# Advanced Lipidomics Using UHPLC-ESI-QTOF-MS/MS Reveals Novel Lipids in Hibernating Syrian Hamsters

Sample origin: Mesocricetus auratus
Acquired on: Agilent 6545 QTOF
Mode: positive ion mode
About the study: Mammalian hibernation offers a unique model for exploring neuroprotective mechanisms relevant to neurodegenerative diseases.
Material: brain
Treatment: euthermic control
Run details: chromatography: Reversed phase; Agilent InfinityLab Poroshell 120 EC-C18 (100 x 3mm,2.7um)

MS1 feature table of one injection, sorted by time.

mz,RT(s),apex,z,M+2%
184.170,287,1.6e3,-,-
640.535,287,1.1e3,1,-
163.968,287,9.8e2,-,-
412.425,288,8.1e2,-,-
241.004,289,1.7e3,-,-
612.163,289,6.7e2,-,-
383.331,289,5.5e2,-,-
416.372,290,8.0e2,-,-
110.083,290,5.9e2,-,-
382.369,290,5.5e2,-,-
105.029,291,1.5e3,-,-
596.509,291,1.2e3,-,-
814.559,291,1.1e3,-,-
597.515,291,7.4e2,-,-
798.562,291,5.8e2,-,-
400.347,292,8.5e2,-,-
441.298,293,9.7e2,-,-
552.483,294,1.5e3,-,-
268.998,294,1.1e3,-,-
178.131,294,6.1e2,-,-
312.327,295,5.6e2,-,-
477.369,297,3.6e3,-,-
940.968,297,7.4e2,-,-
849.506,297,6.4e2,1,-
553.488,297,6.2e2,-,-
171.139,297,5.4e2,-,-
399.349,298,1.4e3,-,-
376.298,298,5.8e2,-,-
396.395,299,4.9e3,1,8
419.315,299,4.8e3,1,-
360.324,299,3.4e3,1,-
1086.047,299,1.5e3,2,-
1097.037,299,1.5e3,2,-
1119.019,299,1.2e3,2,-
1130.011,299,9.9e2,2,-
1108.028,300,1.5e3,2,-
112.095,300,1.5e3,-,-
1140.996,300,8.7e2,2,-
842.579,301,1.0e3,-,-
241.039,301,7.6e2,-,-
442.300,301,6.3e2,-,-
1119.997,302,2.8e3,2,-
508.457,302,1.7e3,1,-
1494.826,302,1.0e3,1,53
1472.846,302,6.3e2,1,-
152.144,302,5.7e2,-,-
657.235,303,4.6e3,1,-
1076.032,303,4.3e3,2,-
1098.015,303,4.1e3,2,-
1109.006,303,3.6e3,2,-
478.372,303,1.3e3,-,-
1130.988,303,1.1e3,2,-
1213.968,303,1.0e3,2,-
413.364,303,6.2e2,-,-
1056.538,303,5.8e2,-,-
1141.988,303,5.8e2,-,-
814.558,303,5.4e2,-,-
104.992,304,1.5e3,-,-
520.483,305,1.1e3,-,-
462.432,305,6.0e2,-,-
240.154,305,5.3e2,-,-
409.328,306,3.0e3,1,-
792.575,306,1.2e3,1,-
425.304,306,9.9e2,-,-
529.422,306,8.2e2,-,-
171.156,307,8.6e2,-,-
464.431,308,1.3e3,-,-
389.259,308,7.3e2,-,-
491.384,309,9.7e2,-,-
488.394,310,1.4e3,1,-
493.416,310,5.9e2,-,-
776.577,311,9.9e2,-,-
325.228,311,9.0e2,-,-
298.347,312,1.3e3,-,-
178.126,312,1.0e3,-,-
232.930,312,7.0e2,-,-
461.431,313,8.7e2,-,-
242.977,313,7.1e2,-,-
521.430,313,6.7e2,1,-
116.144,315,1.1e3,-,-
420.404,315,1.0e3,-,-
424.426,316,2.9e3,1,-
366.373,316,2.1e3,1,-
433.332,316,1.0e3,-,-
269.035,316,6.4e2,-,-
114.110,317,8.5e2,-,-
226.988,319,6.8e2,-,-
160.973,319,5.7e2,-,-
880.511,320,1.4e3,1,-
508.482,321,1.4e3,1,-
520.483,322,1.4e3,-,-
962.480,323,8.1e2,2,-
940.498,323,5.3e2,-,-
973.471,324,6.6e2,-,-
416.373,325,5.6e2,-,-
534.499,326,4.4e3,1,-
919.493,326,2.0e3,2,-
476.446,326,1.2e3,-,-
631.484,326,1.1e3,-,-
178.124,326,8.8e2,-,-
597.489,326,8.2e2,1,-
131.162,326,8.0e2,-,-
427.380,326,6.1e2,-,-
366.139,326,6.0e2,-,-
984.458,326,6.0e2,-,-
484.384,326,5.4e2,-,-
1567.849,326,5.3e2,-,-
1545.868,327,5.9e2,-,-
931.487,328,9.5e2,-,-
856.512,328,6.0e2,-,-
421.360,328,5.7e2,-,-
657.499,330,1.1e3,-,-
814.559,330,7.8e2,1,-
399.353,330,7.4e2,-,-
963.457,331,4.6e3,2,-
274.092,331,8.4e2,-,-
1384.829,331,7.5e2,1,-
931.988,331,5.8e2,-,-
1181.751,332,5.2e3,1,23
1203.732,332,4.0e3,1,28
974.448,332,2.2e3,2,-
1057.430,332,1.7e3,2,-
930.484,332,1.6e3,2,-
728.602,332,1.3e3,1,-
1151.402,332,7.5e2,2,-
292.103,332,6.8e2,-,-
1163.740,332,6.0e2,-,-
1546.876,332,5.5e2,-,-
1046.437,333,1.1e3,2,-
714.587,333,7.3e2,-,-
921.478,333,6.3e2,-,-
686.182,334,1.2e3,1,49
700.570,335,8.4e2,1,-
144.102,335,6.7e2,-,-
603.508,335,6.3e2,-,-
742.581,335,5.3e2,-,-
509.430,336,1.5e3,1,-
722.552,336,5.5e2,-,-
126.127,337,6.0e2,-,-
790.538,337,5.3e2,-,-
440.409,338,1.1e3,1,-
469.328,338,7.8e2,-,-
842.589,338,7.4e2,-,-
505.396,339,4.6e3,-,-
382.441,339,4.0e3,1,-
508.483,339,1.9e3,1,-
589.458,340,1.0e3,1,-
623.503,340,7.2e2,-,-
447.347,341,3.6e3,1,-
558.425,341,1.0e3,-,-
534.499,343,5.0e3,1,10
476.446,344,1.3e3,-,-
766.535,344,5.3e2,-,-
427.380,345,1.7e3,-,-
485.432,346,2.6e3,1,-
726.588,346,1.2e3,1,-
1122.043,346,7.7e2,2,-
1133.035,346,7.2e2,2,-
748.568,346,6.6e2,-,-
1111.052,346,5.5e2,2,-
178.125,347,1.2e3,-,-
1100.062,347,7.9e2,2,-
806.535,347,5.5e2,-,-
506.401,348,1.9e3,-,-
469.364,348,1.8e3,1,-
425.338,349,1.3e3,-,-
385.346,349,6.6e2,-,-
623.504,351,4.6e3,1,12
905.514,351,2.0e3,1,-
1079.056,351,1.7e3,2,-
657.235,351,1.6e3,1,-
900.559,351,9.8e2,1,-
530.441,351,9.3e2,1,-
1134.012,351,8.7e2,2,-
883.533,352,2.0e3,1,-
1101.040,352,1.3e3,2,-
1112.030,352,1.1e3,2,-
1090.047,352,1.1e3,2,-
1123.021,352,9.4e2,2,-
927.497,352,9.3e2,1,-
340.358,354,1.5e3,-,-
198.993,354,1.2e3,-,-
675.544,355,3.4e3,1,-
103.131,357,2.3e3,-,-
366.373,357,1.2e3,-,-
519.416,357,5.3e2,-,-
612.556,358,1.4e3,1,-
562.567,359,8.9e2,1,-
678.506,359,7.5e2,-,-
240.153,360,7.4e2,-,-
132.139,360,6.0e2,-,-
876.559,361,2.9e3,1,-
925.478,361,6.8e2,-,-
1091.444,362,1.7e3,1,-
985.499,362,1.3e3,1,-
945.485,362,9.3e2,1,-
812.544,363,9.7e2,-,-
558.453,363,6.6e2,-,-
566.526,364,7.0e2,-,-
549.489,364,6.8e2,-,-
484.413,364,6.0e2,-,-
214.253,365,1.2e3,-,-
739.526,366,7.0e2,-,-
160.132,366,6.0e2,-,-
144.927,366,5.7e2,-,-
171.138,366,5.5e2,-,-
557.450,368,1.9e3,-,-
1251.838,368,1.1e3,1,-
662.511,368,9.0e2,-,-
1210.810,368,8.9e2,1,38
778.537,368,6.7e2,-,-
929.511,369,4.4e3,1,15
701.558,369,3.0e3,1,-
1117.459,369,9.9e2,1,-
838.558,369,8.5e2,1,-
1011.514,369,7.4e2,-,-
572.452,369,6.5e2,-,-
252.159,369,6.0e2,-,-
843.513,369,6.0e2,1,-
971.500,369,5.3e2,-,-
605.455,370,3.3e3,-,-
902.574,370,2.2e3,1,-
516.426,370,2.1e3,1,-
649.518,370,1.1e3,-,-
936.621,370,6.2e2,-,-
202.180,370,5.9e2,-,-
437.353,370,5.8e2,-,-
900.551,370,5.5e2,3,-
704.522,371,1.2e3,1,-
409.321,371,1.1e3,-,-
429.290,371,9.6e2,-,-
1181.750,371,9.5e2,1,-
366.140,371,8.6e2,-,-
641.545,371,6.1e2,-,-
345.232,371,5.6e2,-,-
334.223,371,5.4e2,-,-
1568.863,372,4.4e3,1,35
1546.881,372,3.9e3,1,46
889.900,372,1.2e3,2,-
901.393,372,1.2e3,2,-
395.305,372,1.1e3,-,-
1590.844,372,1.1e3,1,41
806.920,372,7.1e2,2,-
994.866,372,5.4e2,2,-
831.274,373,5.3e3,1,68
575.503,373,1.5e3,1,-
234.185,373,8.3e2,-,-
607.460,373,7.2e2,-,-
190.126,373,5.9e2,-,-
808.512,374,3.5e3,1,-
553.389,374,2.8e3,1,12
884.543,374,2.8e3,-,-
793.498,374,1.8e3,1,-
788.543,374,1.7e3,1,-
771.517,374,1.6e3,1,-
830.494,374,1.1e3,1,-
815.481,374,9.2e2,1,-
154.141,374,5.3e2,-,-
210.113,374,5.3e2,-,-
906.524,375,8.4e2,-,-
566.429,375,7.5e2,-,-
852.474,375,7.5e2,1,-
251.185,377,6.1e2,-,-
804.554,378,4.5e3,1,14
606.459,378,1.3e3,-,-
246.928,378,5.9e2,-,-
564.429,379,2.2e3,-,-
858.505,379,1.7e3,1,-
880.488,379,9.0e2,1,-
754.538,380,8.0e2,1,-
421.360,380,5.6e2,-,-
834.526,381,4.9e3,1,-
856.506,381,1.4e3,1,-
819.514,382,1.1e3,1,-
569.383,382,8.1e2,-,-
565.433,382,8.0e2,-,-
400.347,382,6.6e2,-,-
900.473,382,5.8e2,1,-
616.464,382,5.6e2,-,-
744.598,383,4.6e3,1,15
726.588,383,4.5e3,1,18
766.580,383,3.4e3,1,-
625.518,383,3.4e3,-,-
868.518,383,2.0e3,1,-
814.558,383,1.3e3,1,-
797.531,383,1.2e3,1,-
950.519,383,8.8e2,-,-
876.551,383,7.5e2,1,-
912.621,383,7.5e2,1,-
841.497,383,6.5e2,1,-
338.255,383,5.7e2,-,-
452.457,384,5.4e2,-,-
494.566,385,3.2e3,1,-
785.514,385,1.1e3,1,-
977.472,385,8.0e2,-,-
699.551,385,8.0e2,-,-
878.491,385,7.2e2,1,-
414.372,385,6.4e2,-,-
477.310,385,6.2e2,-,-
933.509,385,6.0e2,2,-
721.585,386,2.8e3,1,-
144.927,386,6.6e2,-,-
944.499,386,6.2e2,2,-
169.134,387,6.9e2,-,-
762.506,388,2.9e3,1,13
760.200,388,8.0e2,1,-
806.490,388,7.1e2,1,-
300.289,388,5.8e2,-,-
784.510,389,2.3e3,-,-
730.537,389,1.4e3,1,-
601.518,390,1.2e3,1,45
977.975,390,9.3e2,-,-
321.228,390,5.3e2,-,-
657.234,392,2.8e3,1,-
955.491,392,1.5e3,2,-
1231.763,392,7.9e2,1,-
689.558,392,7.3e2,-,-
319.284,392,6.5e2,-,-
966.484,393,9.4e2,2,-
1209.781,393,8.5e2,1,-
760.512,393,6.6e2,-,-
172.097,393,6.1e2,-,-
978.476,393,5.9e2,-,-
178.132,394,7.3e2,-,-
262.981,394,6.8e2,-,-
149.100,394,5.8e2,-,-
613.518,395,1.5e3,1,-
357.147,395,7.7e2,-,-
339.290,395,5.9e2,-,-
739.520,396,3.3e3,1,16
832.507,396,8.2e2,-,-
659.515,396,7.5e2,-,-
873.546,396,6.2e2,-,-
895.529,396,5.6e2,-,-
710.592,397,3.2e3,1,13
810.526,397,2.4e3,1,-
790.549,397,6.9e2,1,-
698.498,397,6.8e2,1,-
852.525,398,3.4e3,1,-
808.560,398,3.3e3,1,-
934.527,398,9.9e2,1,-
1040.470,398,6.4e2,-,-
616.464,398,5.5e2,-,-
685.530,398,5.4e2,1,-
804.553,399,2.1e3,1,-
192.138,399,5.8e2,-,-
854.490,399,5.3e2,-,-
585.523,400,6.4e2,-,-
138.128,401,2.0e3,-,-
756.553,401,1.7e3,-,-
385.346,401,1.4e3,-,-
738.506,402,4.9e3,-,-
760.493,403,1.1e3,-,-
838.538,404,9.7e2,1,-
792.554,404,7.8e2,1,-
251.185,404,6.3e2,-,-
728.523,404,5.3e2,-,-
371.228,405,5.7e2,-,-
214.983,405,5.4e2,-,-
611.539,406,6.9e2,-,-
129.110,407,6.2e2,-,-
788.522,408,4.0e3,1,17
465.389,408,5.9e2,-,-
551.503,409,2.7e3,1,-
833.513,409,9.1e2,-,-
855.496,409,5.8e2,-,-
762.507,410,1.6e3,1,-
318.278,411,5.9e2,-,-
718.537,412,7.6e2,1,-
864.623,412,5.6e2,-,-
536.515,413,9.5e2,-,-
103.956,413,6.3e2,-,-
144.927,414,5.3e2,-,-
880.584,415,1.3e3,1,-
469.492,416,6.8e2,-,-
171.138,417,5.5e2,-,-
859.530,418,2.5e3,1,16
881.512,418,1.3e3,1,-
933.545,419,1.7e3,1,23
768.553,419,1.2e3,1,-
651.535,420,3.7e3,1,14
911.563,420,1.4e3,1,-
955.528,420,1.1e3,1,-
928.590,420,8.7e2,1,-
210.197,420,7.8e2,-,-
400.345,420,7.0e2,-,-
213.009,421,1.4e3,-,-
764.523,422,1.8e3,1,23
389.258,422,6.6e2,-,-
202.962,423,8.3e2,-,-
782.569,424,1.2e3,-,-
393.297,424,6.3e2,-,-
730.619,425,2.2e3,1,-
558.473,425,1.3e3,1,-
810.574,425,6.1e2,-,-
301.223,425,5.7e2,-,-
551.504,426,2.2e3,1,16
644.494,426,2.0e3,-,-
752.601,426,1.0e3,1,-
495.488,426,7.4e2,-,-
